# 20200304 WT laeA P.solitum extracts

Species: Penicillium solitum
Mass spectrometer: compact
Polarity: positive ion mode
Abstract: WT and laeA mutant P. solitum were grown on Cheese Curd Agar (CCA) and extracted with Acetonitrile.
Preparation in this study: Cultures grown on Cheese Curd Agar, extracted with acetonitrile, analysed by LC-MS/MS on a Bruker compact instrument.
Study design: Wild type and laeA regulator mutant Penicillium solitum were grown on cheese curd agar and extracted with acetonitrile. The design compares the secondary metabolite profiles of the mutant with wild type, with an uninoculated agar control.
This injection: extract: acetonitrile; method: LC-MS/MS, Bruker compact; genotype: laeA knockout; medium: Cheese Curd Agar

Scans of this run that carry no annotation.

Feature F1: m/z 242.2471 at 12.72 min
95.0863 : 38,
97.9670 : 30,
113.9635 : 49,
114.9566 : 39,
114.9707 : 31,
116.9641 : 100,
119.9713 : 24,
120.9590 : 23,
126.9677 : 34,
127.9682 : 46,
128.9603 : 56,
131.9933 : 30,
132.9562 : 23,
134.9744 : 39,
135.9663 : 40,
139.9777 : 34,
145.9587 : 23,
145.9750 : 23,
146.9712 : 52,
156.9650 : 27,
157.9774 : 31,
157.9901 : 27,
158.9800 : 35,
160.9755 : 26,
163.9892 : 23,
164.9852 : 95,
166.9868 : 31,
188.0051 : 57

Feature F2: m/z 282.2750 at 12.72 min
95.0865 : 95,
96.0874 : 11,
97.0648 : 37,
97.1049 : 24,
100.0744 : 29,
101.0598 : 12,
102.0916 : 22,
105.0681 : 24,
107.0864 : 45,
109.1013 : 22,
111.0839 : 15,
111.1175 : 11,
114.0884 : 12,
119.0872 : 24,
121.0977 : 10,
123.1172 : 16,
127.1145 : 10,
128.1162 : 10,
135.1167 : 18,
136.1253 : 16,
147.1303 : 10,
168.9837 : 10,
179.0456 : 10,
181.1354 : 10,
204.0201 : 10,
217.0905 : 13,
229.9194 : 10,
242.2475 : 100

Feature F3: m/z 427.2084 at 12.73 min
95.0853 : 3,
113.9598 : 3,
115.0724 : 3,
121.0595 : 3,
139.1133 : 10,
167.0692 : 71,
168.0710 : 12,
169.0829 : 7,
171.0038 : 5,
185.0752 : 4,
189.0147 : 6,
228.2381 : 3,
299.0896 : 13,
299.1204 : 3,
300.0923 : 3,
301.1398 : 7,
311.2950 : 16,
312.2924 : 3,
315.0858 : 100,
316.0875 : 22,
317.1003 : 19,
352.1787 : 4,
353.1765 : 10,
370.1953 : 9,
371.1887 : 15,
372.1992 : 3,
388.0804 : 5,
427.2077 : 61

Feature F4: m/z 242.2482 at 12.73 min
95.0868 : 31,
100.9684 : 21,
101.9655 : 13,
102.0904 : 23,
113.9658 : 21,
114.9561 : 28,
115.9708 : 18,
116.1060 : 15,
116.9646 : 100,
117.9620 : 22,
120.9573 : 12,
126.9607 : 13,
128.9650 : 29,
133.9754 : 13,
134.9699 : 14,
135.9650 : 25,
135.9845 : 14,
140.9799 : 15,
144.9574 : 15,
146.9726 : 51,
156.9716 : 18,
158.9835 : 17,
163.9906 : 16,
164.9840 : 55,
166.9807 : 15,
174.9758 : 20,
176.9819 : 18,
187.9998 : 26

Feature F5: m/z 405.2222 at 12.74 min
99.0801 : 34,
107.0856 : 13,
121.0431 : 8,
125.0964 : 29,
126.0981 : 11,
127.0771 : 24,
130.9426 : 6,
142.0598 : 6,
146.9760 : 13,
149.0220 : 100,
150.0254 : 9,
155.9832 : 12,
164.9947 : 10,
167.0338 : 18,
171.0107 : 8,
175.1187 : 6,
191.9854 : 6,
193.0432 : 6,
205.2095 : 7,
215.0401 : 6,
227.0721 : 6,
238.0641 : 7,
251.0766 : 9,
319.1592 : 11,
331.1623 : 9,
333.1449 : 9,
333.1778 : 9,
353.1933 : 6

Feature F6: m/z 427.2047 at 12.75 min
95.0855 : 7,
121.0998 : 9,
139.1106 : 7,
155.9940 : 8,
167.0686 : 70,
168.0675 : 12,
185.1227 : 12,
189.0163 : 7,
213.9273 : 8,
219.9978 : 7,
267.1679 : 8,
285.1758 : 9,
298.1797 : 7,
304.1790 : 7,
311.2907 : 22,
315.0831 : 100,
315.1487 : 9,
316.0872 : 22,
317.2121 : 9,
351.1546 : 8,
352.1752 : 11,
353.2014 : 11,
369.1742 : 12,
370.1898 : 9,
371.1846 : 22,
385.2066 : 11,
387.1102 : 7,
388.0734 : 10

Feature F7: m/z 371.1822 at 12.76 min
95.0930 : 7,
109.1136 : 8,
111.0432 : 24,
142.9941 : 7,
149.9973 : 7,
158.1191 : 7,
159.9669 : 8,
160.0116 : 7,
165.0917 : 8,
166.0428 : 7,
170.0104 : 8,
175.0168 : 7,
184.0272 : 7,
204.0161 : 7,
241.1372 : 10,
258.0363 : 9,
259.0586 : 100,
260.0628 : 10,
278.0901 : 8,
284.1164 : 7,
290.9832 : 8,
299.0748 : 7,
306.0969 : 7,
310.0940 : 7,
324.3290 : 47,
325.3220 : 16,
341.2089 : 7,
371.1842 : 34

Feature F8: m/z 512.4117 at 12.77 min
99.1160 : 9,
111.1120 : 6,
113.1375 : 8,
133.0864 : 49,
149.9817 : 6,
177.1105 : 17,
185.1199 : 6,
195.1299 : 6,
225.1259 : 6,
235.0968 : 21,
235.1298 : 9,
283.2616 : 7,
301.1383 : 6,
313.1172 : 11,
331.0233 : 5,
344.1865 : 6,
368.1886 : 7,
383.1169 : 13,
425.2291 : 100,
426.2317 : 25,
427.2385 : 10,
442.1142 : 6,
467.2421 : 7,
478.0789 : 6,
495.2368 : 54,
496.2437 : 23,
497.2263 : 6,
499.1362 : 5

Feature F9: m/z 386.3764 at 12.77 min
95.0874 : 17,
109.1007 : 17,
113.0599 : 15,
116.0613 : 24,
123.0502 : 14,
141.9642 : 14,
149.0220 : 16,
169.0208 : 14,
170.1116 : 13,
184.0055 : 16,
185.0234 : 14,
212.2549 : 12,
215.9772 : 14,
223.0596 : 18,
225.0401 : 26,
226.0729 : 12,
286.8036 : 14,
294.3117 : 100,
295.3191 : 15,
303.1878 : 22,
325.1898 : 15,
336.2186 : 12,
344.1456 : 32,
345.1493 : 12,
346.1361 : 21,
350.1952 : 14,
359.2175 : 12,
386.3755 : 73

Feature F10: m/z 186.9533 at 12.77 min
95.0613 : 7,
96.9608 : 7,
97.9680 : 26,
98.9638 : 16,
99.9715 : 23,
100.9367 : 11,
102.9316 : 8,
102.9535 : 8,
104.9529 : 7,
113.9678 : 8,
114.9734 : 8,
115.9547 : 8,
116.9717 : 100,
117.9350 : 7,
118.9394 : 8,
118.9678 : 23,
120.0215 : 10,
120.9644 : 7,
124.9633 : 9,
126.9678 : 34,
127.9746 : 8,
128.9635 : 18,
130.9534 : 9,
131.9626 : 8,
148.9076 : 7,
149.9605 : 7,
151.0166 : 10,
154.9848 : 7

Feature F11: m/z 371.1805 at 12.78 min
95.0879 : 10,
99.0829 : 8,
107.0836 : 8,
109.1007 : 9,
111.0425 : 22,
121.0645 : 16,
123.1180 : 9,
134.1134 : 8,
141.9485 : 8,
143.8769 : 8,
146.9720 : 10,
158.0973 : 8,
171.0060 : 9,
186.0257 : 12,
196.0471 : 11,
201.8696 : 9,
259.0552 : 100,
260.0596 : 14,
267.9890 : 9,
283.2482 : 10,
283.2848 : 8,
286.1444 : 14,
304.1494 : 8,
324.3220 : 65,
325.3287 : 13,
329.1550 : 9,
345.2419 : 8,
369.2145 : 8

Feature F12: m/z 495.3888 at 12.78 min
97.1092 : 6,
117.0909 : 6,
133.0869 : 51,
134.0898 : 6,
147.0296 : 6,
156.0769 : 6,
162.9878 : 10,
177.1275 : 8,
178.1071 : 6,
232.0074 : 6,
249.2002 : 6,
252.9347 : 6,
261.0517 : 6,
282.8969 : 6,
296.8492 : 6,
298.1321 : 7,
321.8081 : 6,
338.7184 : 6,
347.1136 : 6,
352.1907 : 6,
383.0496 : 6,
395.0633 : 6,
408.2096 : 7,
416.8351 : 7,
435.1013 : 6,
453.1299 : 6,
465.1272 : 6,
493.3110 : 100
